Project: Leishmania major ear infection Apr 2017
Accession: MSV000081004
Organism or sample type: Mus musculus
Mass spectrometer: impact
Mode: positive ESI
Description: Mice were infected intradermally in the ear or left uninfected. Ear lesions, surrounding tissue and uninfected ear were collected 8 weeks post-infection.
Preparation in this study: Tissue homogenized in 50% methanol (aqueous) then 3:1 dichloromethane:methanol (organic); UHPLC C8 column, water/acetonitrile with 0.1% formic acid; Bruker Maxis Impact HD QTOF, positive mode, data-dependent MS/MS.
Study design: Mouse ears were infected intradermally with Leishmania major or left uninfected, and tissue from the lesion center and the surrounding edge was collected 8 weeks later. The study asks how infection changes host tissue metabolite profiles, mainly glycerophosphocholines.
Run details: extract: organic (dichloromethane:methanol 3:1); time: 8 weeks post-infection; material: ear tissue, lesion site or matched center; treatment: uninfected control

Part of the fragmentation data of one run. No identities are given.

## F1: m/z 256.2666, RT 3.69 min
```text
• 74.947 → 4.8
• 79.061 → 7.4
• 81.076 → 7.6
• 84.963 → 7.1
• 88.081 → 25.8
• 94.085 → 6.5
• 95.091 → 6.8
• 97.109 → 6.2
• 102.097 → 7.6
• 118.967 → 8.2
• 133.982 → 5.4
• 134.944 → 3.7
• 134.985 → 10.2
• 135.004 → 5.4
• 144.141 → 7.1
• 154.967 → 13.9
• 158.933 → 5.7
• 160.133 → 8.5
• 165.037 → 4.5
• 172.955 → 16.1
• 173.058 → 5.4
• 175.996 → 5.4
• 176.941 → 5.4
• 194.951 → 6.2
• 198.921 → 11.6
• 198.965 → 6.2
• 200.212 → 7.6
• 209.957 → 11.0
• 233.078 → 6.5
• 234.889 → 9.4
• 234.941 → 9.1
• 249.814 → 5.9
• 252.925 → 7.4
• 252.957 → 5.1
• 253.141 → 7.6
• 256.268 → 100.0
```

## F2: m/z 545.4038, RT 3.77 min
```text
• 79.062 → 2.9
• 86.104 → 10.3
• 93.079 → 3.5
• 95.092 → 5.5
• 98.990 → 4.7
• 113.007 → 3.5
• 119.091 → 4.1
• 120.099 → 3.1
• 121.063 → 3.3
• 125.006 → 7.1
• 133.979 → 3.1
• 144.988 → 3.8
• 154.948 → 8.2
• 163.083 → 3.8
• 172.007 → 3.0
• 184.081 → 15.6
• 192.891 → 5.2
• 198.985 → 4.1
• 217.043 → 3.0
• 249.043 → 3.3
• 263.858 → 3.1
• 269.950 → 3.6
• 286.956 → 3.1
• 311.194 → 7.8
• 312.206 → 3.8
• 329.198 → 3.3
• 337.206 → 4.2
• 337.956 → 3.4
• 359.241 → 3.3
• 377.127 → 3.2
• 377.897 → 3.7
• 411.775 → 3.2
• 442.717 → 3.7
• 487.279 → 4.1
• 502.711 → 3.0
• 545.400 → 100.0
```

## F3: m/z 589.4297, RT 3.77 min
```text
• 86.068 → 5.8
• 91.000 → 4.8
• 93.073 → 6.0
• 109.108 → 6.0
• 111.099 → 6.5
• 119.090 → 10.0
• 121.108 → 5.4
• 125.006 → 16.5
• 136.932 → 8.3
• 149.976 → 5.2
• 154.943 → 5.6
• 184.082 → 12.7
• 193.158 → 4.8
• 198.838 → 5.6
• 212.951 → 5.0
• 261.064 → 5.6
• 270.931 → 5.8
• 272.130 → 18.0
• 274.986 → 4.6
• 287.117 → 5.6
• 295.884 → 5.8
• 308.876 → 5.2
• 311.031 → 5.4
• 311.187 → 9.2
• 323.903 → 4.6
• 325.182 → 4.8
• 328.282 → 6.1
• 397.712 → 5.6
• 406.989 → 6.1
• 427.316 → 5.2
• 487.248 → 4.8
• 511.366 → 6.0
• 518.870 → 5.2
• 533.344 → 5.6
• 587.386 → 6.1
• 589.428 → 100.0
```

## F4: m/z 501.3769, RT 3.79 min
```text
• 81.076 → 6.9
• 86.103 → 4.0
• 91.059 → 3.5
• 92.992 → 4.9
• 93.079 → 3.6
• 95.090 → 3.5
• 97.106 → 3.3
• 115.009 → 4.6
• 121.108 → 3.5
• 125.005 → 6.9
• 136.060 → 3.8
• 136.932 → 3.3
• 139.033 → 5.1
• 151.020 → 3.3
• 154.947 → 5.9
• 165.049 → 4.3
• 174.882 → 3.6
• 188.945 → 3.9
• 190.965 → 14.3
• 192.915 → 4.8
• 198.973 → 6.2
• 213.982 → 4.2
• 225.166 → 6.5
• 226.937 → 4.3
• 228.966 → 4.6
• 228.984 → 4.9
• 229.070 → 3.5
• 245.086 → 3.6
• 248.157 → 3.5
• 248.915 → 3.5
• 286.328 → 5.3
• 292.151 → 5.6
• 331.221 → 4.0
• 358.665 → 4.0
• 459.248 → 4.2
• 501.379 → 100.0
```

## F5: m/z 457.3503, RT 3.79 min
```text
• 86.104 → 14.2
• 95.067 → 5.0
• 98.992 → 5.7
• 120.040 → 6.5
• 125.004 → 12.1
• 136.937 → 6.9
• 147.001 → 4.7
• 153.025 → 5.7
• 154.946 → 14.3
• 162.955 → 7.7
• 165.022 → 4.1
• 171.015 → 4.1
• 171.126 → 5.4
• 172.039 → 6.8
• 172.960 → 19.8
• 185.017 → 4.3
• 190.968 → 13.7
• 196.043 → 4.1
• 201.031 → 7.1
• 203.172 → 4.4
• 224.812 → 5.0
• 231.988 → 7.9
• 233.004 → 4.1
• 264.279 → 5.2
• 273.177 → 4.3
• 280.971 → 4.1
• 298.990 → 4.3
• 302.051 → 4.1
• 313.195 → 5.8
• 339.221 → 6.3
• 341.122 → 4.9
• 366.875 → 4.3
• 382.786 → 5.4
• 390.150 → 5.0
• 395.720 → 5.2
• 457.350 → 100.0
```

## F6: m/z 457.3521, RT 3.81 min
```text
• 81.077 → 4.1
• 86.104 → 5.6
• 93.075 → 3.4
• 97.072 → 4.4
• 97.109 → 3.3
• 107.057 → 3.3
• 107.087 → 3.3
• 109.110 → 3.4
• 115.064 → 3.7
• 124.904 → 3.4
• 130.987 → 3.3
• 136.938 → 8.5
• 141.001 → 3.7
• 148.012 → 3.4
• 154.947 → 6.5
• 166.066 → 3.8
• 172.960 → 11.2
• 175.007 → 3.4
• 177.012 → 4.1
• 189.982 → 3.7
• 205.048 → 3.4
• 216.978 → 4.5
• 247.092 → 3.8
• 251.064 → 3.7
• 251.116 → 3.6
• 257.112 → 4.1
• 272.857 → 4.0
• 281.042 → 4.4
• 308.942 → 4.4
• 311.840 → 3.6
• 321.223 → 3.4
• 326.981 → 4.1
• 331.213 → 5.0
• 336.232 → 4.9
• 338.213 → 4.5
• 457.350 → 100.0
```

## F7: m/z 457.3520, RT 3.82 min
```text
• 86.079 → 4.6
• 86.103 → 16.3
• 98.993 → 5.0
• 102.100 → 5.8
• 104.112 → 9.6
• 105.072 → 5.8
• 113.969 → 5.8
• 115.079 → 5.1
• 119.096 → 5.7
• 149.016 → 9.8
• 154.947 → 13.0
• 161.137 → 5.1
• 162.950 → 4.8
• 163.034 → 4.8
• 163.979 → 5.0
• 172.954 → 6.3
• 178.080 → 5.0
• 180.965 → 6.2
• 184.081 → 8.9
• 192.960 → 4.6
• 198.974 → 5.1
• 209.910 → 5.1
• 245.937 → 6.8
• 246.994 → 5.0
• 278.162 → 4.8
• 285.180 → 6.2
• 293.020 → 5.3
• 313.212 → 15.2
• 337.221 → 6.0
• 339.230 → 7.2
• 359.858 → 5.3
• 367.206 → 6.8
• 389.352 → 7.0
• 391.833 → 6.3
• 408.865 → 5.1
• 457.355 → 100.0
```

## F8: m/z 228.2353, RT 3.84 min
```text
• 79.061 → 8.4
• 81.075 → 23.4
• 83.091 → 17.6
• 83.111 → 15.9
• 84.969 → 18.4
• 85.094 → 10.9
• 93.075 → 7.1
• 98.099 → 9.6
• 102.977 → 10.5
• 108.065 → 11.7
• 108.987 → 9.2
• 117.077 → 7.9
• 117.966 → 12.5
• 118.951 → 10.0
• 118.972 → 8.8
• 119.980 → 23.4
• 127.101 → 14.6
• 127.974 → 8.8
• 131.007 → 8.4
• 135.123 → 7.1
• 141.961 → 10.5
• 146.077 → 13.8
• 153.080 → 9.2
• 158.069 → 9.6
• 164.932 → 7.5
• 166.986 → 9.6
• 173.036 → 11.7
• 174.106 → 10.0
• 177.019 → 13.4
• 193.914 → 12.5
• 200.885 → 10.0
• 210.217 → 8.4
• 212.041 → 10.5
• 213.121 → 9.6
• 217.076 → 10.5
• 228.236 → 100.0
```

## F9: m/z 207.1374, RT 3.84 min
```text
• 77.047 → 6.7
• 81.077 → 6.7
• 84.967 → 100.0
• 95.093 → 7.0
• 98.983 → 10.2
• 102.974 → 13.2
• 146.974 → 5.0
• 149.063 → 5.0
• 158.103 → 5.8
• 170.062 → 5.8
• 174.050 → 4.7
• 192.958 → 9.4
```

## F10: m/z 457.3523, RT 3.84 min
```text
• 79.060 → 16.9
• 84.090 → 7.5
• 97.072 → 7.5
• 119.089 → 8.3
• 120.945 → 8.6
• 125.006 → 11.5
• 135.088 → 10.2
• 136.937 → 8.3
• 143.007 → 8.6
• 152.002 → 11.3
• 154.948 → 16.9
• 172.956 → 9.9
• 178.932 → 10.5
• 180.962 → 13.1
• 190.968 → 16.1
• 211.132 → 11.0
• 213.975 → 7.2
• 216.980 → 8.6
• 228.971 → 11.0
• 233.102 → 8.0
• 256.942 → 11.3
• 264.993 → 8.6
• 280.977 → 7.2
• 300.781 → 8.6
• 308.910 → 7.8
• 323.652 → 8.0
• 335.809 → 7.2
• 339.223 → 14.7
• 347.868 → 7.2
• 359.086 → 9.9
• 359.243 → 11.5
• 394.212 → 8.6
• 395.309 → 7.8
• 413.252 → 7.2
• 428.245 → 9.1
• 457.348 → 100.0
```

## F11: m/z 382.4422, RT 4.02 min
```text
• 79.059 → 4.2
• 81.042 → 4.4
• 85.004 → 6.6
• 86.103 → 12.8
• 91.062 → 4.1
• 100.999 → 4.5
• 104.112 → 4.9
• 115.983 → 4.9
• 119.087 → 4.7
• 123.086 → 3.9
• 124.012 → 6.0
• 125.008 → 6.3
• 130.165 → 9.2
• 136.936 → 6.5
• 139.028 → 4.2
• 154.945 → 11.5
• 157.096 → 4.2
• 164.960 → 4.4
• 169.104 → 4.2
• 171.028 → 4.1
• 172.898 → 5.2
• 172.951 → 18.6
• 180.948 → 5.2
• 184.077 → 7.1
• 190.968 → 10.2
• 192.958 → 5.2
• 201.116 → 4.9
• 202.916 → 4.7
• 231.054 → 4.5
• 247.086 → 4.5
• 275.000 → 4.7
• 303.089 → 5.7
• 329.202 → 4.4
• 331.217 → 4.5
• 364.770 → 6.2
• 382.443 → 100.0
```

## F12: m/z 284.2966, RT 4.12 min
```text
• 74.947 → 7.6
• 81.079 → 12.0
• 84.094 → 7.3
• 88.084 → 25.5
• 93.069 → 11.3
• 95.015 → 10.2
• 102.097 → 18.9
• 113.000 → 12.7
• 114.101 → 8.4
• 116.110 → 7.6
• 116.978 → 8.4
• 133.013 → 12.0
• 136.932 → 9.1
• 137.071 → 8.0
• 145.104 → 14.2
• 154.946 → 7.3
• 172.957 → 5.1
• 186.935 → 9.1
• 187.949 → 7.3
• 188.982 → 8.4
• 192.929 → 11.3
• 203.915 → 5.8
• 228.899 → 8.4
• 232.097 → 6.5
• 241.276 → 7.6
• 242.246 → 8.4
• 253.912 → 9.5
• 276.913 → 10.2
• 284.296 → 100.0
```
